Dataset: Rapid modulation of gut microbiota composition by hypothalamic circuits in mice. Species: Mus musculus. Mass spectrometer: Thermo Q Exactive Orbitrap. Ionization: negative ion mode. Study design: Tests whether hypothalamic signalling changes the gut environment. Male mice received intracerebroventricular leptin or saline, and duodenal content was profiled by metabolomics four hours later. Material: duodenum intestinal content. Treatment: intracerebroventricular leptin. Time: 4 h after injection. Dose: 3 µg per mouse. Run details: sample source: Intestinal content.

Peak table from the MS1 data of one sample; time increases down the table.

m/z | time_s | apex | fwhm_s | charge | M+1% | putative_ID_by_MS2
286.9778 | 655 | 4.3e6 | 10 | - | - |
124.0086 | 659 | 2.7e8 | 13 | 1 | 2 |
91.0044 | 659 | 2.1e8 | 58 | 1 | 2 |
249.0223 | 659 | 3.4e7 | 13 | - | - |
125.0080 | 659 | 2.2e6 | 13 | - | - |
160.0626 | 665 | 1.9e6 | 13 | - | - |
130.0522 | 665 | 1.1e6 | 16 | 1 | 7 |
118.0524 | 668 | 1.1e8 | 10 | 1 | 5 |
133.0155 | 668 | 3.8e7 | 16 | 1 | 4 |
123.0628 | 668 | 1.2e7 | 13 | - | - |
215.1041 | 668 | 5.2e6 | 10 | - | - |
61.9883 | 668 | 5.1e6 | 10 | - | - |
231.9320 | 668 | 3.8e6 | 16 | - | - |
74.0249 | 668 | 3.7e6 | 13 | - | - |
170.0139 | 668 | 3.0e6 | 13 | - | - |
304.1514 | 668 | 2.0e6 | 13 | - | - | C12H22N3O6-
331.1623 | 668 | 1.7e6 | 13 | - | - |
274.1406 | 668 | 1.5e6 | 13 | - | - |
192.0345 | 668 | 1.5e6 | 13 | - | - |
173.0100 | 668 | 1.4e6 | 13 | - | - |
105.0204 | 668 | 1.3e6 | 16 | - | - |
186.0392 | 668 | 1.2e6 | 10 | - | - |
190.0188 | 668 | 1.2e6 | 13 | 1 | 10 |
72.0092 | 668 | 1.2e6 | 10 | - | - |
345.1782 | 668 | 9.7e5 | 13 | - | - |
115.0049 | 668 | 9.5e5 | 29 | - | - |
196.0292 | 671 | 1.4e6 | 13 | - | - |
237.0884 | 671 | 1.1e6 | 13 | - | - |
130.0634 | 678 | 1.2e8 | 13 | 1 | 4 |
88.0410 | 678 | 3.0e7 | 13 | 1 | 3 |
261.1313 | 678 | 1.2e7 | 13 | - | - |
176.0685 | 678 | 2.7e6 | 13 | - | - |
198.0503 | 678 | 1.2e6 | 13 | - | - |
131.0604 | 678 | 1.1e6 | 13 | - | - |
110.9865 | 681 | 2.0e7 | 13 | - | - |
245.0431 | 681 | 8.4e6 | 10 | - | - | C6H14O8P-
78.9594 | 681 | 3.0e6 | 10 | - | - |
156.9917 | 681 | 1.4e6 | 13 | - | - |
61.9883 | 684 | 2.8e6 | 13 | - | - |
108.0137 | 687 | 4.0e6 | 13 | - | - |
159.0785 | 687 | 2.7e6 | 13 | 1 | 5 |
146.0471 | 690 | 4.1e7 | 10 | 1 | 5 |
214.0340 | 690 | 8.6e6 | 10 | - | - |
168.0288 | 690 | 1.9e6 | 10 | - | - |
236.0156 | 694 | 7.1e6 | 10 | - | - |
112.9903 | 694 | 1.0e6 | 22 | - | - |
112.9870 | 697 | 2.3e8 | 22 | 1 | 2 |
248.9606 | 697 | 5.5e7 | 19 | 1 | 4 |
180.9741 | 697 | 5.1e7 | 19 | 1 | 3 |
316.9482 | 697 | 3.3e7 | 19 | 1 | 5 |
384.9356 | 697 | 1.8e7 | 19 | 1 | 7 |
452.9227 | 697 | 1.1e7 | 16 | 1 | 7 |
520.9094 | 697 | 6.2e6 | 16 | 1 | 9 |
306.0765 | 697 | 4.8e6 | 13 | 1 | 10 |
588.8978 | 697 | 4.1e6 | 16 | - | - |
328.0586 | 697 | 3.7e6 | 13 | - | - |
656.8860 | 697 | 2.3e6 | 16 | - | - |
396.0462 | 697 | 1.9e6 | 13 | - | - |
112.9829 | 700 | 1.4e6 | 22 | - | - |
225.0621 | 703 | 1.8e6 | 13 | 1 | 6 |
145.0630 | 710 | 1.7e7 | 13 | 1 | 5 |
213.0499 | 710 | 6.9e6 | 13 | - | - |
92.0077 | 710 | 4.6e6 | 42 | - | - |
281.0366 | 710 | 2.7e6 | 13 | - | - |
91.0015 | 710 | 1.6e6 | 48 | - | - |
112.0530 | 716 | 2.6e6 | 42 | - | - |
172.0238 | 719 | 2.6e6 | 13 | - | - |
189.0889 | 719 | 1.5e6 | 13 | - | - |
199.0344 | 719 | 1.4e6 | 10 | - | - |
189.0137 | 719 | 1.4e6 | 13 | - | - |
61.9883 | 719 | 1.3e6 | 10 | - | - |
104.0364 | 722 | 1.1e7 | 13 | 1 | 3 |
132.0315 | 726 | 6.7e6 | 13 | 1 | 4 |
61.9884 | 726 | 2.6e6 | 13 | - | - |
171.0074 | 726 | 1.2e6 | 16 | 1 | 2 |
89.0251 | 729 | 5.9e6 | 128 | - | - |
91.0044 | 732 | 2.0e8 | 29 | 1 | 2 |
146.9672 | 732 | 1.7e6 | 39 | - | - |
359.1686 | 739 | 1.7e6 | 13 | - | - |
128.0367 | 748 | 2.2e6 | 39 | - | - |
175.0734 | 751 | 1.5e6 | 19 | 1 | 6 |
174.0894 | 755 | 6.8e6 | 13 | - | - |
131.0839 | 755 | 1.6e6 | 13 | - | - |
214.0494 | 764 | 3.3e7 | 13 | 1 | 5 |
133.0155 | 774 | 1.4e7 | 51 | 1 | 4 |
96.9705 | 774 | 5.9e6 | 16 | - | - |
231.9320 | 774 | 2.3e6 | 45 | - | - |
194.9472 | 774 | 1.6e6 | 16 | - | - |
142.9763 | 774 | 1.3e6 | 19 | - | - |
245.9843 | 774 | 1.0e6 | 58 | - | - |
128.0367 | 777 | 2.8e6 | 26 | - | - |
195.0518 | 777 | 2.5e6 | 61 | - | - | C6H11O7-
61.9883 | 780 | 4.5e6 | 55 | - | - |
205.0836 | 780 | 1.0e6 | 19 | - | - |
128.0367 | 787 | 3.4e6 | 13 | - | - |
92.0077 | 790 | 4.6e6 | 61 | - | - |
130.0886 | 790 | 1.2e6 | 16 | 1 | 7 |
207.0516 | 790 | 1.1e6 | 19 | 1 | 8 |
61.9883 | 797 | 4.8e6 | 13 | - | - |
146.9672 | 797 | 1.2e6 | 22 | - | - |
91.0044 | 806 | 2.1e8 | 38 | 1 | 2 |
302.1013 | 809 | 6.9e7 | 13 | 1 | 10 |
242.0802 | 809 | 7.2e6 | 13 | 1 | 8 | C7H17NO6P-
559.2047 | 809 | 3.9e6 | 13 | 1 | 19 |
80.9752 | 819 | 1.6e6 | 22 | - | - |
91.0044 | 822 | 2.2e8 | 29 | 1 | 2 |
128.0366 | 822 | 4.5e6 | 51 | - | - |
61.9883 | 829 | 4.9e6 | 13 | - | - |
191.0682 | 838 | 1.7e6 | 13 | - | - |
231.9320 | 841 | 1.4e6 | 61 | - | - |
91.0015 | 845 | 1.6e6 | 48 | - | - |
91.0044 | 848 | 2.0e8 | 45 | - | - |
61.9883 | 854 | 5.3e6 | 42 | - | - |
112.0530 | 857 | 3.9e6 | 212 | - | - |
146.9672 | 864 | 2.7e6 | 45 | - | - |
228.0649 | 877 | 2.5e7 | 19 | 1 | 6 |
168.0442 | 877 | 3.8e6 | 19 | 1 | 4 |
91.0014 | 883 | 1.7e6 | 48 | - | - |
92.0077 | 893 | 4.7e6 | 19 | - | - |
91.0044 | 902 | 2.1e8 | 23 | 1 | 0 |
96.9610 | 905 | 7.4e6 | 13 | - | - |
194.9283 | 905 | 6.8e6 | 13 | - | - |
231.9320 | 905 | 1.6e6 | 42 | - | - |
128.0366 | 909 | 4.5e6 | 87 | 1 | 7 |
61.9883 | 918 | 5.7e6 | 39 | - | - |
91.0015 | 931 | 1.3e6 | 32 | - | - |
93.0087 | 934 | 2.0e6 | 39 | - | - |
146.9672 | 941 | 4.0e6 | 48 | - | - |
112.0530 | 941 | 3.0e6 | 90 | - | - |
154.0634 | 966 | 2.3e7 | 13 | 1 | 6 |
163.0746 | 970 | 5.1e6 | 13 | - | - |
217.0583 | 970 | 2.6e6 | 19 | 1 | 6 |
309.1316 | 970 | 1.2e6 | 13 | 1 | 15 |
91.0044 | 973 | 2.1e8 | 13 | 1 | 2 |
128.0367 | 973 | 4.2e6 | 84 | - | - |
91.0044 | 979 | 2.2e8 | 13 | - | - |
89.0251 | 979 | 5.4e6 | 29 | - | - |
91.0044 | 989 | 2.1e8 | 32 | - | - |
173.1053 | 989 | 8.7e6 | 16 | 1 | 7 |
91.0044 | 1002 | 2.0e8 | 10 | - | - |
91.0014 | 1012 | 1.6e6 | 23 | - | - |
89.0251 | 1018 | 5.9e6 | 16 | - | - |
91.0044 | 1037 | 2.2e8 | 48 | - | - |
112.0530 | 1037 | 2.4e6 | 26 | - | - |
89.0251 | 1060 | 5.1e6 | 29 | - | - |
91.0044 | 1063 | 2.2e8 | 64 | - | - |
112.0530 | 1063 | 1.9e6 | 22 | - | - |
61.9883 | 1079 | 6.2e6 | 29 | - | - |
92.0077 | 1082 | 5.4e6 | 90 | - | - |
93.0087 | 1085 | 2.1e6 | 26 | - | - |
162.8403 | 1092 | 2.4e6 | 45 | - | - |
61.9883 | 1102 | 5.5e6 | 16 | - | - |
92.0077 | 1102 | 5.3e6 | 26 | - | - |
80.9753 | 1102 | 1.5e6 | 315 | - | - |
128.0366 | 1105 | 4.0e6 | 22 | - | - |
91.0071 | 1108 | 1.6e6 | 77 | - | - |
91.0044 | 1111 | 2.3e8 | 42 | - | - |
112.0530 | 1114 | 2.0e6 | 48 | - | - |
61.9883 | 1134 | 5.7e6 | 22 | - | - |
91.0018 | 1137 | 1.7e6 | 87 | - | - |
160.8431 | 1140 | 3.1e6 | 93 | - | - |
92.0077 | 1150 | 5.5e6 | 48 | - | - |
91.0044 | 1175 | 2.4e8 | 16 | 1 | 2 |
61.9883 | 1175 | 5.8e6 | 80 | - | - |
91.0014 | 1178 | 1.6e6 | 16 | - | - |
91.0044 | 1191 | 2.3e8 | 22 | - | - |
214.8806 | 1191 | 2.4e6 | 90 | - | - |
91.0044 | 1220 | 2.3e8 | 29 | 1 | 2 |
128.0366 | 1230 | 3.5e6 | 29 | - | - |
174.9570 | 1233 | 2.7e6 | 45 | - | - |
91.0044 | 1240 | 2.2e8 | 23 | - | - |
61.9883 | 1252 | 5.6e6 | 22 | - | - |
91.0043 | 1262 | 2.3e8 | 22 | 1 | 2 |
160.8431 | 1262 | 4.0e6 | 84 | - | - |
160.8432 | 1278 | 4.5e6 | 23 | - | - |
89.0251 | 1288 | 5.3e6 | 170 | - | - |
146.9672 | 1291 | 8.4e6 | 299 | - | - |
61.9883 | 1294 | 5.7e6 | 23 | - | - |
112.0530 | 1301 | 1.5e6 | 164 | - | - |
160.8431 | 1320 | 3.8e6 | 32 | - | - |
92.0077 | 1326 | 5.6e6 | 39 | - | - |
91.0044 | 1339 | 2.5e8 | 23 | - | - |
128.0366 | 1339 | 3.0e6 | 87 | - | - |
80.9753 | 1339 | 1.3e6 | 87 | - | - |
160.8432 | 1346 | 6.1e6 | 26 | - | - |
162.8403 | 1346 | 6.0e6 | 180 | - | - |
164.8371 | 1346 | 1.7e6 | 167 | 1 | 3 |
91.0044 | 1355 | 2.2e8 | 13 | - | - |
91.0044 | 1362 | 2.3e8 | 39 | - | - |
160.8431 | 1362 | 5.0e6 | 42 | - | - |
91.0044 | 1375 | 2.3e8 | 26 | 1 | 2 |
128.0366 | 1378 | 3.5e6 | 42 | - | - |
61.9883 | 1391 | 5.5e6 | 61 | - | - |
91.0044 | 1401 | 2.3e8 | 32 | - | - |
61.9883 | 1407 | 5.6e6 | 51 | - | - |
160.8432 | 1407 | 4.0e6 | 22 | - | - |
146.9672 | 1410 | 8.3e6 | 126 | - | - |
91.0015 | 1413 | 1.8e6 | 45 | - | - |
128.0369 | 1417 | 1.7e6 | 19 | - | - |
89.0251 | 1420 | 4.9e6 | 48 | - | - |
160.8431 | 1426 | 3.3e6 | 13 | - | - |
91.0044 | 1429 | 2.4e8 | 16 | - | - |
243.8994 | 1433 | 1.7e6 | 218 | - | - |
89.0251 | 1468 | 5.2e6 | 234 | - | - |
61.9883 | 1474 | 4.8e6 | 13 | - | - |
61.9883 | 1481 | 5.9e6 | 35 | - | - |
91.0016 | 1487 | 1.5e6 | 83 | - | - |
91.0044 | 1497 | 2.1e8 | 29 | 1 | 2 |
164.8371 | 1503 | 1.6e6 | 173 | - | - |
146.9672 | 1513 | 9.4e6 | 106 | - | - |
61.9883 | 1526 | 6.5e6 | 39 | - | - |
191.8559 | 1526 | 1.3e6 | 244 | - | - |
91.0044 | 1529 | 2.0e8 | 13 | 1 | 0 |
187.8620 | 1529 | 1.3e7 | 260 | - | - |
129.9770 | 1529 | 9.5e5 | 360 | - | - |
214.8807 | 1532 | 6.5e6 | 212 | 1 | 2 |
241.8992 | 1532 | 1.2e6 | 157 | - | - |
159.8797 | 1532 | 1.0e6 | 253 | - | - |
91.0044 | 1535 | 2.2e8 | 42 | - | - |
61.9883 | 1535 | 6.5e6 | 29 | - | - |
146.9672 | 1558 | 1.1e7 | 48 | - | - |
128.0366 | 1564 | 4.4e6 | 64 | - | - |
91.0014 | 1586 | 1.4e6 | 42 | - | - |
91.0044 | 1590 | 2.1e8 | 42 | - | - |
189.8590 | 1596 | 8.4e6 | 256 | 1 | 2 |
160.8432 | 1596 | 5.5e6 | 330 | - | - |
257.8192 | 1599 | 9.4e5 | 211 | - | - |
255.8221 | 1599 | 9.3e5 | 211 | - | - |
146.9672 | 1606 | 1.2e7 | 35 | 1 | 0 |
91.0044 | 1609 | 1.9e8 | 19 | 1 | 2 |
128.0366 | 1612 | 2.3e6 | 22 | - | - |
146.9672 | 1615 | 1.2e7 | 35 | 1 | 0 |
164.8372 | 1615 | 1.6e6 | 13 | 1 | 4 |
91.0044 | 1622 | 1.8e8 | 45 | 1 | 0 |
128.0366 | 1625 | 2.6e6 | 45 | - | - |
61.9883 | 1641 | 9.5e6 | 35 | - | - |
164.8371 | 1654 | 1.5e6 | 144 | - | - |
91.0044 | 1667 | 1.6e8 | 38 | 1 | 0 |
146.9672 | 1667 | 1.2e7 | 48 | 1 | 0 |
61.9883 | 1683 | 1.0e7 | 22 | - | - |
128.0366 | 1683 | 1.8e6 | 64 | - | - |
146.9672 | 1715 | 1.2e7 | 35 | - | - |
91.0044 | 1731 | 1.3e8 | 13 | - | - |
61.9883 | 1734 | 1.1e7 | 29 | - | - |
121.9454 | 1737 | 1.0e6 | 208 | - | - |
68.9958 | 1737 | 1.0e6 | 26 | - | - |
128.0367 | 1743 | 1.4e6 | 19 | - | - |
86.0002 | 1753 | 1.0e6 | 13 | - | - |
91.0044 | 1756 | 1.1e8 | 22 | - | - |
61.9883 | 1759 | 1.1e7 | 45 | 1 | 0 |
80.9753 | 1759 | 9.5e5 | 19 | - | - |
86.0001 | 1763 | 1.1e6 | 16 | - | - |
128.0366 | 1766 | 1.4e6 | 26 | - | - |
126.9372 | 1766 | 9.6e5 | 873 | - | - |
91.0044 | 1769 | 1.1e8 | 45 | 1 | 0 |
80.9753 | 1772 | 1.0e6 | 19 | - | - |
80.9753 | 1795 | 1.1e6 | 16 | - | - |
149.9956 | 1798 | 5.0e6 | 144 | - | - |
86.0001 | 1798 | 1.2e6 | 39 | - | - |
68.9958 | 1798 | 9.5e5 | 19 | - | - |
61.9883 | 1801 | 9.2e6 | 32 | - | - |
146.9672 | 1811 | 6.6e6 | 29 | - | - |
80.9753 | 1811 | 1.2e6 | 26 | - | - |
91.0044 | 1814 | 8.4e7 | 45 | - | - |
149.9957 | 1817 | 5.2e6 | 16 | - | - |
128.0367 | 1817 | 1.3e6 | 39 | - | - |
133.0155 | 1817 | 1.2e6 | 213 | - | - |
80.9753 | 1830 | 1.2e6 | 39 | - | - |
68.9958 | 1830 | 9.8e5 | 33 | - | - |
146.9672 | 1850 | 6.8e6 | 33 | - | - |
86.0002 | 1850 | 1.4e6 | 59 | 1 | 2 |
128.0367 | 1850 | 1.3e6 | 139 | - | - |
121.9454 | 1850 | 9.3e5 | 26 | - | - |
149.9957 | 1869 | 5.6e6 | 52 | - | - |
121.9454 | 1869 | 1.0e6 | 87 | - | - |
91.0044 | 1873 | 8.0e7 | 36 | - | - |
149.9957 | 1889 | 5.5e6 | 23 | - | - |
80.9753 | 1889 | 1.2e6 | 26 | - | - |
133.0155 | 1889 | 1.2e6 | 84 | - | - |
61.9883 | 1892 | 9.4e6 | 78 | - | - |
89.0251 | 1895 | 1.3e6 | 19 | - | - |
132.8691 | 1899 | 9.2e5 | 35 | - | - |
146.9672 | 1905 | 7.6e6 | 23 | - | - |
149.9957 | 1905 | 5.4e6 | 26 | - | - |
61.9884 | 1911 | 8.6e6 | 19 | - | - |
61.9883 | 1924 | 9.3e6 | 26 | - | - |
68.9958 | 1924 | 1.0e6 | 74 | - | - |
146.9672 | 1928 | 7.9e6 | 26 | - | - |
61.9883 | 1940 | 9.4e6 | 13 | 1 | 0 |
146.9672 | 1944 | 8.2e6 | 19 | 1 | 0 |
149.9957 | 1944 | 5.5e6 | 35 | - | - |
80.9753 | 1944 | 1.2e6 | 58 | - | - |
133.0157 | 1969 | 1.0e6 | 23 | - | - |
